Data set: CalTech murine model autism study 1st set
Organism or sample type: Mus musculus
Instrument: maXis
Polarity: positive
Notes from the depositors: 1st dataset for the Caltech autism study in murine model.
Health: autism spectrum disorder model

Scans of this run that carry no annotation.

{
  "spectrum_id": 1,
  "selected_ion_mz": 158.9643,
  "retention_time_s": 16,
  "m_z": [90.9775,91.9309,101.0052,108.9881,116.0530,117.9894,158.9663],
  "y": [100.0,5.5,20.5,9.9,5.8,8.9,17.7]
}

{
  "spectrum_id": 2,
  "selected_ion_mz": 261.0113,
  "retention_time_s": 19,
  "m_z": [80.9474,82.9458,127.0511,133.0992,175.1238,203.0491],
  "y": [100.0,13.1,5.9,4.3,5.6,12.1]
}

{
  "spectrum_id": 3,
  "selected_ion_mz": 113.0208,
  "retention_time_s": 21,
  "m_z": [112.0508,112.0863,112.9936,113.0207,113.0687],
  "y": [24.9,4.7,2.9,100.0,4.8]
}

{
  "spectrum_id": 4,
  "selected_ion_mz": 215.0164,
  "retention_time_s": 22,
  "m_z": [78.0427,83.0860,98.0716,110.0712,119.0374,120.0118,128.0061,128.9740,138.0262,145.0512,157.0440,158.0825,165.0051,168.9788,173.0622,174.9935,178.0345,183.0142,185.0190,193.0061,194.0052,198.1278,211.0166,215.0168],
  "y": [2.3,1.8,2.2,1.7,2.5,2.1,1.9,2.4,1.6,2.2,2.7,1.9,1.7,2.2,2.0,2.7,1.3,2.9,1.3,4.8,1.5,1.3,3.0,100.0]
}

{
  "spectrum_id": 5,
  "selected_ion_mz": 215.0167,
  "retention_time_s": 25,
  "m_z": [84.9469,84.9634,120.0169,131.9248,132.0603,133.0155,136.0461,137.0456,138.0418,149.9429,155.0375,157.9787,160.0207,168.9906,174.9900,177.0388,183.0237,192.9969,197.0875,209.0345,211.0090,215.0162],
  "y": [5.3,3.0,4.7,2.7,4.9,8.0,3.2,4.4,3.5,2.9,4.4,3.9,3.5,2.9,2.7,3.0,4.4,3.2,3.3,3.3,9.3,100.0]
}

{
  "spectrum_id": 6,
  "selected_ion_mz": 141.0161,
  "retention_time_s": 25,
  "m_z": [79.0201,96.1119,101.0061,112.0127,113.9636,128.9508,128.9825,139.0029,141.0156],
  "y": [5.1,8.6,14.1,11.5,3.8,6.7,6.7,9.6,100.0]
}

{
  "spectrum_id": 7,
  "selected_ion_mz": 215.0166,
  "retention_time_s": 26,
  "m_z": [92.0142,100.9904,128.9879,137.0487,147.0016,165.0077,174.9881,175.0747,190.9687,193.0020,211.0088,215.0166],
  "y": [11.9,7.9,12.3,15.0,6.3,9.9,11.5,5.1,15.0,32.4,26.9,100.0]
}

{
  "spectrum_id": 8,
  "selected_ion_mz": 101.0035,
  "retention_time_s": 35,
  "m_z": [88.0243,101.0028],
  "y": [96.9,100.0]
}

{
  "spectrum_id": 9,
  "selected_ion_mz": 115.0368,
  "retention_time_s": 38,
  "m_z": [85.0283,100.9462,104.9981,107.0229,115.0372],
  "y": [8.2,6.4,18.5,13.9,100.0]
}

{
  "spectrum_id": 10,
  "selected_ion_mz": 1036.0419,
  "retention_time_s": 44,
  "m_z": [115.0350,413.9123,453.9516,506.3036,526.4623,526.5054,527.0121,579.8400,631.9452,634.1962,663.2062,667.7408,689.9722,835.0126,843.5641,846.7554,922.0245,943.9904,944.9953,945.4344],
  "y": [16.7,6.2,4.9,4.9,6.5,28.5,6.2,4.9,5.6,4.4,4.2,4.2,6.5,6.5,4.2,8.1,13.4,100.0,28.0,4.2]
}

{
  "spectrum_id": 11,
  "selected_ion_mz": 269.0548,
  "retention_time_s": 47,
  "m_z": [75.0441,119.0309,136.0609,137.0069,137.0448,138.0582,149.0169,165.0932,167.0223,177.0095,184.9834,194.9833,195.0191,213.0288,216.1799,229.1308,233.1944,247.9820,250.8906,251.9662,259.1597,267.1115,267.1355,267.1999,269.0560],
  "y": [7.7,6.0,60.1,5.7,100.0,11.7,29.2,9.1,19.8,14.8,9.1,9.4,50.3,5.7,9.4,6.0,11.1,7.4,10.7,6.4,5.4,7.4,31.9,7.0,15.8]
}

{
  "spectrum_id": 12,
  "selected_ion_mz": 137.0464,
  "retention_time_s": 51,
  "m_z": [107.0089,117.9365,118.9414,122.9993,125.0182,126.9990,137.0454],
  "y": [9.7,5.2,13.5,7.7,4.7,4.0,100.0]
}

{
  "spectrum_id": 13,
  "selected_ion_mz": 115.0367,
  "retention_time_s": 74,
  "m_z": [80.0229,95.0183,115.0351],
  "y": [11.1,10.3,100.0]
}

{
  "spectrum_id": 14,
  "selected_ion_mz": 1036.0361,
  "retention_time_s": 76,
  "m_z": [115.0354,149.0116,168.9719,330.2026,526.3842,526.5099,526.6967,527.0126,527.9916,528.0216,528.2248,532.0142,572.5506,573.0327,704.9598,714.8539,760.2282,767.9353,775.6617,788.5082,820.3186,921.9748,922.0270,943.6978,943.9216,943.9961,944.9864,946.0458],
  "y": [72.6,12.2,10.3,10.6,12.2,48.3,10.6,9.1,12.2,12.9,6.5,14.8,14.5,12.9,11.4,7.6,10.6,7.6,7.6,10.6,9.1,8.4,7.6,7.6,20.9,100.0,49.4,13.3]
}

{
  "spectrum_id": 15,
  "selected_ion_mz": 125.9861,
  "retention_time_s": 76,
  "m_z": [84.9602,102.9699,114.9701,117.0261],
  "y": [100.0,21.9,5.0,5.9]
}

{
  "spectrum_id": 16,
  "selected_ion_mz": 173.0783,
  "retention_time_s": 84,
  "m_z": [84.9588,102.9737,125.9813,130.9658,132.9055,136.9836,143.9983,149.9606,155.0505,155.1024,158.1317,161.9782,162.0066,163.0027,167.0135,173.0773],
  "y": [10.9,2.7,2.7,1.7,1.4,1.5,11.4,1.6,1.7,1.0,0.7,1.3,2.4,1.4,2.0,100.0]
}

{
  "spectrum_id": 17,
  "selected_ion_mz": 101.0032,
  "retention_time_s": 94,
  "m_z": [79.0157,86.0048,88.0268,88.0566,97.0305,99.0052,101.0031],
  "y": [22.1,25.5,21.5,16.8,100.0,13.4,36.2]
}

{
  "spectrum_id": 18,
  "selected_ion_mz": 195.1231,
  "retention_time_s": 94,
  "m_z": [131.0834,133.0881,133.1594,134.9950,135.0422,156.0652,166.9885,167.0203,170.9796,171.9895,176.9703,177.0048,177.1136,184.9909,195.1226],
  "y": [13.3,21.7,14.2,6.2,13.3,9.3,20.3,17.3,10.6,10.2,7.5,26.1,12.4,11.9,100.0]
}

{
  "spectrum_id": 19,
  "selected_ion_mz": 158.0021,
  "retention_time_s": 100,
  "m_z": [97.0298,106.9913,112.0048,112.0713,114.9653,116.9774,121.0323,123.0208,125.0017,128.0543,149.0007,153.9532,158.0014],
  "y": [7.2,23.4,11.5,5.9,5.3,13.5,25.3,6.9,100.0,16.8,12.5,6.6,25.0]
}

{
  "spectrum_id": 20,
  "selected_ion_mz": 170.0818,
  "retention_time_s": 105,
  "m_z": [97.9931,106.9641,130.0132,139.0079,142.0844,143.9924,148.0121,151.0064,152.9532,170.0829],
  "y": [8.2,7.3,11.8,7.0,13.9,3.9,5.8,5.8,6.4,100.0]
}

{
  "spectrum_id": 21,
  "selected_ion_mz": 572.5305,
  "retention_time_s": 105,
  "m_z": [112.9863,223.0484,227.9300,251.0535,270.0625,273.0848,276.0652,322.8983,331.8233,335.1399,349.3840,375.8839,421.6792,430.4006,451.5076,451.9333,451.9968,467.9127,485.0622,501.7193,526.4554,526.5126,526.5596,526.9964,535.5068,547.0217,566.9435,569.1459],
  "y": [6.8,6.3,6.8,5.9,7.0,5.9,8.2,6.6,6.8,7.3,8.7,6.3,8.4,6.6,7.5,6.6,5.9,7.3,6.8,6.8,9.8,100.0,5.9,11.0,6.6,11.9,9.1,6.6]
}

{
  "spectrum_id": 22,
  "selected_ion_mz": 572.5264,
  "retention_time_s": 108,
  "m_z": [99.0425,149.0082,167.0229,194.9743,205.0978,223.0350,224.9826,233.0155,242.0688,286.1353,332.9997,350.0204,354.0428,367.1164,376.1406,389.7800,395.4856,427.5244,443.2064,451.4904,507.5087,525.1208,526.5010,527.0144,527.5153,536.0264,540.9038,568.0222],
  "y": [11.2,12.5,12.5,13.4,20.7,10.8,16.8,14.7,19.0,9.9,9.9,9.9,9.9,10.8,15.9,11.6,10.3,11.2,12.1,10.3,11.2,11.6,100.0,23.3,10.8,11.2,10.3,11.2]
}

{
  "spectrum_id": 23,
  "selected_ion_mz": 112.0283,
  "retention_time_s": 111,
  "m_z": [84.0175,84.0919,89.0042,93.0216,97.0292,99.0197,100.0317,106.0176,108.0282,112.0268],
  "y": [15.9,17.9,12.9,27.9,69.1,19.4,16.4,14.4,18.9,100.0]
}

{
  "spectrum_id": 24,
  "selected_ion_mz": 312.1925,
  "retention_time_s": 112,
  "m_z": [85.1014,121.1000,131.9756,139.1116,145.0983,156.0781,167.0351,197.0330,203.0223,209.0911,215.0514,221.0297,221.1608,249.1722,250.2138,253.0704,254.0359,254.1036,256.0652,266.1834,270.0530,279.0982,283.9099,288.1097,294.0978,296.0740,307.9718,312.1910],
  "y": [9.3,12.0,8.0,11.6,15.1,10.2,19.1,9.8,12.4,9.8,10.7,13.3,13.8,10.2,11.6,9.3,16.9,12.9,12.9,20.0,8.4,11.6,20.4,11.6,9.8,9.3,11.1,100.0]
}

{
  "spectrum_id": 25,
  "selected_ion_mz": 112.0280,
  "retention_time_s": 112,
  "m_z": [81.0086,88.0052,88.0241,93.0221,97.0287,103.0201,106.0350,107.0137,109.0269,112.0282],
  "y": [8.6,8.3,9.3,26.2,7.2,13.5,19.3,10.0,10.7,100.0]
}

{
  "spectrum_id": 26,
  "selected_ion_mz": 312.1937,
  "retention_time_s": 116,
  "m_z": [121.0690,145.0811,156.0759,157.1351,163.0760,172.9973,173.0797,178.1252,188.0505,192.0378,192.9155,197.0905,205.1705,221.1594,222.0068,223.0814,236.0285,236.0928,243.0283,248.1204,258.0739,265.0948,265.2728,280.0764,289.0673,295.1146,301.0516,312.1945],
  "y": [9.6,8.8,11.0,10.7,8.8,8.5,8.8,9.6,11.4,14.3,9.9,9.6,10.7,21.7,12.1,8.8,9.9,9.2,9.2,12.1,11.0,13.6,15.1,9.9,9.9,9.2,11.8,100.0]
}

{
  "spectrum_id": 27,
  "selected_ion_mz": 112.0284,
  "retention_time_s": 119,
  "m_z": [75.0104,79.0184,88.0255,93.0156,97.0107,97.0285,98.0184,99.0219,109.0156,112.0286],
  "y": [9.1,11.6,15.0,15.6,6.9,13.1,11.9,5.0,9.1,100.0]
}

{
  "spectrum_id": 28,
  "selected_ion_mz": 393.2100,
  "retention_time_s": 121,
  "m_z": [116.0689,151.9832,157.0307,161.0235,170.9959,202.0426,205.0197,229.0762,238.0023,244.9479,254.1740,270.9948,275.0300,298.1005,305.1188,313.0433,329.1881,330.1060,334.9342,335.2204,355.1870,363.2071,365.1191,369.0290,382.1639,391.0992,391.1649,393.2072],
  "y": [12.4,11.6,14.7,8.9,9.3,14.7,12.9,9.8,12.9,10.2,15.1,15.1,11.6,12.0,12.4,8.4,16.0,10.7,9.8,9.8,8.0,12.0,9.3,9.8,8.0,12.4,20.4,100.0]
}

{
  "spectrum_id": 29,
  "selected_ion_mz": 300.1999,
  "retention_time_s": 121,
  "m_z": [87.0445,102.0913,127.0096,128.1050,131.0926,132.0826,133.0699,136.0009,139.1103,143.0941,147.1106,153.0950,159.0666,167.0847,178.0079,193.1368,202.1035,204.0588,206.1484,216.1259,218.1356,228.1331,232.0532,234.1802,239.1493,241.0320,262.1061,300.1976],
  "y": [9.8,25.2,8.6,12.4,11.3,15.8,13.9,9.0,8.3,10.2,14.7,11.3,11.7,9.0,12.0,100.0,17.7,13.2,12.4,32.3,12.0,10.5,11.3,15.0,16.2,9.0,10.5,94.7]
}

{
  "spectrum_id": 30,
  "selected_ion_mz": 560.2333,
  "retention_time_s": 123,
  "m_z": [130.0673,156.0548,189.0905,214.0483,231.1006,231.9180,271.0791,298.0580,341.1106,349.0812,355.0997,382.1295,392.0764,402.1498,412.1741,433.1185,438.1401,449.2153,456.9895,482.9569,509.7166,526.5120,527.5558,528.5090,529.5017,543.2381,552.1952,560.2310],
  "y": [5.8,5.6,9.8,5.8,5.8,5.6,5.6,7.9,5.8,6.7,5.6,6.9,5.6,6.2,6.9,7.9,13.1,6.7,5.6,5.8,8.7,10.0,8.5,7.9,11.3,5.8,6.0,100.0]
}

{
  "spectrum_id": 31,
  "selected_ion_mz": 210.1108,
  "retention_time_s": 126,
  "m_z": [128.0398,139.0957,145.9668,161.0937,175.0977,181.0333,186.9243,192.0892,200.0940,204.9477,204.9776,210.1072],
  "y": [11.3,12.2,10.4,9.5,10.4,16.7,19.5,9.1,9.1,11.8,8.1,100.0]
}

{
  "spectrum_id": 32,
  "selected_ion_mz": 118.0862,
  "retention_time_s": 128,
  "m_z": [107.0257,118.0864],
  "y": [9.9,100.0]
}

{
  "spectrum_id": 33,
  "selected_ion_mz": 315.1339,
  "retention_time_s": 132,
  "m_z": [84.0455,97.0638,108.0789,112.0731,113.0597,118.0685,122.0660,124.0781,130.0527,138.0934,140.0642,149.0568,152.0731,153.0746,158.0596,170.0812,188.0877,191.1090,193.9952,221.0874,239.0000,262.0255,293.1412,296.1898,297.1331,313.1743,313.2384,315.1313],
  "y": [9.6,8.9,8.9,10.6,8.9,9.9,9.2,10.9,8.6,10.9,9.9,20.5,11.2,12.9,16.8,19.5,13.9,11.6,9.9,16.5,9.2,9.2,11.2,9.6,12.9,14.5,11.2,100.0]
}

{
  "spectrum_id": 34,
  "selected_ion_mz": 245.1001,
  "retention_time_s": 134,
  "m_z": [95.0804,126.0466,131.0038,167.0263,167.1049,170.0032,174.9843,177.0203,194.0314,199.0016,202.9940,220.2718,221.9928,227.1266,230.0813,233.0781,245.1001],
  "y": [10.9,8.5,11.3,13.4,8.5,9.7,16.2,13.0,12.1,13.8,11.7,18.6,7.7,15.8,4.9,10.1,100.0]
}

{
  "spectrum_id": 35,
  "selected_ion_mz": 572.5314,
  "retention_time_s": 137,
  "m_z": [84.0842,92.9858,130.9999,149.0130,182.0290,193.0329,205.9596,217.0801,250.0647,250.9103,297.0838,321.9257,331.2190,383.9479,388.0772,392.8310,433.1096,451.4862,468.9922,473.0441,521.1063,524.7878,526.5024,527.0082,527.5085,528.4233,536.0322,565.9674],
  "y": [9.4,10.9,19.5,28.9,11.3,13.3,9.8,18.0,9.4,10.5,9.8,11.7,12.9,10.2,13.7,9.4,9.4,11.3,11.7,9.8,11.3,12.9,100.0,30.9,10.5,10.9,12.9,12.5]
}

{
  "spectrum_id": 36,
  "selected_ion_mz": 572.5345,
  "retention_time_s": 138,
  "m_z": [87.0442,130.9999,134.9930,154.0885,164.9814,165.0608,167.0188,207.0317,211.1103,216.0684,227.0016,250.1390,255.9857,273.1213,310.9919,316.7974,334.1463,336.1188,422.3807,423.0249,445.9777,461.5331,507.4965,526.2908,526.5135,527.0152,535.6028,564.0882],
  "y": [6.3,25.3,7.8,8.8,6.8,7.1,5.8,5.8,5.8,6.1,7.1,6.8,7.5,6.3,6.3,6.3,6.6,7.1,6.6,11.2,6.8,9.0,6.1,9.7,100.0,27.0,10.0,6.8]
}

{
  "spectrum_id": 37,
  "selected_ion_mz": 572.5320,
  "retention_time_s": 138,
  "m_z": [87.0413,130.9453,195.9458,206.0149,210.1174,224.2059,243.0845,284.9713,296.1493,297.9665,341.9300,368.0278,390.4631,395.1562,430.9985,507.4726,511.1478,526.4257,526.5059,527.0128,527.5054,527.5381,528.5012,535.5099,543.4869,556.5378,560.0006,567.5449],
  "y": [6.4,5.5,5.3,5.0,5.1,5.5,4.8,5.3,4.5,4.8,5.1,5.6,5.9,5.1,4.5,9.0,6.1,5.0,100.0,14.6,6.4,8.7,6.1,7.9,5.0,5.1,6.2,4.7]
}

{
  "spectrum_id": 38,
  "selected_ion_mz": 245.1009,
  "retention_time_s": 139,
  "m_z": [111.9163,124.0868,126.0133,131.0005,152.9449,187.2427,188.0763,198.1866,201.0879,202.9991,211.1129,237.0630,240.9632,243.1334,245.1002],
  "y": [6.0,9.4,11.7,12.4,7.4,9.0,9.0,100.0,7.0,9.4,9.0,12.0,15.7,5.0,53.5]
}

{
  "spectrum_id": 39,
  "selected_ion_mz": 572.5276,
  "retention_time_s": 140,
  "m_z": [87.0524,89.0593,112.9902,131.0027,149.0134,155.9832,167.0246,171.9888,216.0836,246.0128,313.1233,340.9279,386.4056,394.2598,415.9985,442.4760,442.9031,453.9506,469.1847,480.0998,482.2589,526.5052,527.0090,528.0140,535.5083,535.9962,546.5351,570.9438],
  "y": [7.4,5.7,5.7,9.8,20.5,6.8,9.8,7.6,7.2,7.4,8.8,7.2,7.2,8.0,6.4,6.1,6.1,7.2,7.0,5.9,6.1,100.0,27.1,7.2,9.8,6.4,9.2,6.6]
}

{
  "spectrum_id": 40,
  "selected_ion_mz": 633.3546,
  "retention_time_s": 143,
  "m_z": [87.0386,89.0582,95.0446,111.0440,133.0862,135.0944,155.0668,177.1089,179.0773,188.1161,195.1212,197.1282,251.0775,283.1749,327.2039,430.8489,437.2346,459.2876,547.6999,550.5143,622.3474,622.8559,627.0302,630.3250,630.8202,630.8705,631.3586,631.8314],
  "y": [13.8,70.3,16.2,13.4,66.4,13.8,23.7,26.1,14.6,14.6,26.5,19.0,18.2,22.5,15.8,23.7,13.8,17.8,15.8,15.4,46.2,53.3,15.4,100.0,64.8,59.7,34.8,44.3]
}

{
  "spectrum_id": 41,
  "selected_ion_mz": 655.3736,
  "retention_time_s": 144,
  "m_z": [89.0587,133.0850,177.1107,207.0530,239.1507,305.1611,313.1647,327.2066,349.1757,371.1987,382.7187,419.2321,426.2490,459.2871,481.2547,482.2645,559.8580,589.2863,601.3058,608.4957,630.9959,634.3168,644.3636,644.8672,645.3729,652.3448,652.8451,653.3738],
  "y": [100.0,85.4,31.9,13.9,14.2,14.2,15.2,15.2,12.4,14.5,17.3,13.9,14.9,12.1,14.5,18.9,12.1,12.1,12.7,15.2,15.2,12.7,21.7,19.2,17.0,65.3,70.3,68.7]
}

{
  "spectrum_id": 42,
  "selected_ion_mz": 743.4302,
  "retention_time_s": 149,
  "m_z": [89.0577,133.0871,186.0919,215.1139,227.0827,278.9699,316.1590,349.1857,381.8134,416.6735,439.2350,461.2474,481.2540,509.2290,513.2918,574.6388,591.6638,602.3662,636.6224,686.1347,733.4150,734.6582,740.3735,740.9210,741.3458,741.3906,741.4324,741.4709],
  "y": [26.7,47.2,19.9,19.3,18.8,18.8,18.8,23.3,21.0,21.6,21.6,21.0,18.2,19.3,18.2,18.2,19.3,19.9,19.3,18.8,30.1,26.1,53.4,100.0,20.5,26.1,32.4,25.0]
}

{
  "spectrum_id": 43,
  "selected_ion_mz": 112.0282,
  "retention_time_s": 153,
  "m_z": [88.0237,90.0190,93.0196,106.0291,107.0167,109.0359,112.0286],
  "y": [24.1,18.0,15.6,7.3,8.2,9.8,100.0]
}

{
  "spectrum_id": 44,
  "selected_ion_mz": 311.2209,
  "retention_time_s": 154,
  "m_z": [87.0270,117.0879,121.0291,123.1195,135.0535,143.0957,150.0506,152.1504,156.0123,156.0767,166.0576,173.0116,188.0594,200.1278,233.0917,235.0442,237.0296,244.9818,254.8668,254.9724,258.0606,283.9021,284.1974,300.0506,309.1286,309.1699,309.2065,311.2209],
  "y": [11.3,10.8,10.8,14.6,10.3,12.7,11.7,16.0,25.8,18.8,13.6,10.8,15.5,11.7,15.5,16.0,14.6,10.8,15.5,15.0,10.8,16.0,17.8,11.7,54.0,10.8,11.7,100.0]
}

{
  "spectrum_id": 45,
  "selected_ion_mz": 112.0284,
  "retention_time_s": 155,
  "m_z": [75.0477,79.0179,88.0252,90.0139,93.0188,97.0075,97.0261,98.0260,98.9771,99.0202,99.0376,102.0253,103.0202,108.1419,109.0366,112.0281],
  "y": [4.9,11.7,19.7,3.9,31.4,4.7,5.8,4.5,6.0,36.9,5.2,4.0,5.3,1.8,4.5,100.0]
}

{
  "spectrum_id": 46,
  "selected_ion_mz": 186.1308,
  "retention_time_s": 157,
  "m_z": [75.0253,77.0042,78.9846,89.0456,97.0640,111.0493,127.0942,135.0786,143.9961,145.1029,145.9978,163.0555,163.1144,164.1189,167.0381,169.0871,176.0360,177.0257,181.1269,181.9460,186.1305],
  "y": [7.2,5.1,6.7,5.3,5.8,6.3,15.4,6.5,6.0,4.1,4.6,7.0,100.0,4.8,9.9,5.3,8.7,12.0,47.7,11.6,67.7]
}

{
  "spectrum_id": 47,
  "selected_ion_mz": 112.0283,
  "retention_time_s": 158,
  "m_z": [88.0039,88.0244,90.0165,93.0209,97.0115,99.0230,102.0274,103.0209,107.0220,112.0284],
  "y": [14.5,19.7,25.3,51.8,11.6,19.7,12.9,12.0,8.4,100.0]
}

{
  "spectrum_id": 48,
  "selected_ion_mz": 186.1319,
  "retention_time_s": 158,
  "m_z": [75.0265,91.0562,92.8967,95.0150,123.1188,127.0962,133.0659,143.9655,143.9887,145.1029,149.0624,153.0561,153.0879,161.9768,163.1154,163.1834,164.1199,164.9813,167.0283,181.1228,183.1084,186.1317],
  "y": [29.1,14.2,6.1,10.0,5.8,15.5,7.1,3.9,7.4,23.3,5.8,14.9,17.2,9.1,81.9,5.8,35.3,9.4,11.3,25.6,6.8,100.0]
}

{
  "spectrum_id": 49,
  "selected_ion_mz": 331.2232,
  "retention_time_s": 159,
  "m_z": [80.9831,113.0761,114.0582,119.0294,129.8996,130.0469,142.0497,143.0499,156.0666,157.0717,159.0782,160.0419,173.0899,184.0607,185.0593,186.0609,202.0721,219.0969,227.2056,230.0507,239.1024,244.1242,271.0562,273.0802,273.2287,307.2087,311.0364,331.2232],
  "y": [2.2,2.9,2.2,3.1,2.5,12.8,34.2,3.5,9.8,4.8,7.9,2.6,5.2,49.8,5.2,3.3,18.9,2.4,4.6,2.6,2.3,2.4,2.6,2.3,2.4,2.4,2.6,100.0]
}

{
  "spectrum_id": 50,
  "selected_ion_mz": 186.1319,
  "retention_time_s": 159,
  "m_z": [79.0226,103.0570,107.0530,114.9669,116.9700,118.9447,119.9712,121.0515,121.0689,123.0234,125.0301,127.0945,143.9817,147.1067,162.9126,163.1155,164.1125,168.9888,181.1227,182.1236],
  "y": [5.3,4.0,17.1,4.4,4.6,5.9,4.8,4.4,5.0,6.2,6.1,27.1,4.6,4.6,5.0,100.0,5.0,5.1,34.9,5.7]
}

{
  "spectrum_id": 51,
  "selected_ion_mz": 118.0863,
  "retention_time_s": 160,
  "m_z": [75.0426,91.0487,107.0247,111.0230,118.0888],
  "y": [9.9,11.0,13.6,5.7,100.0]
}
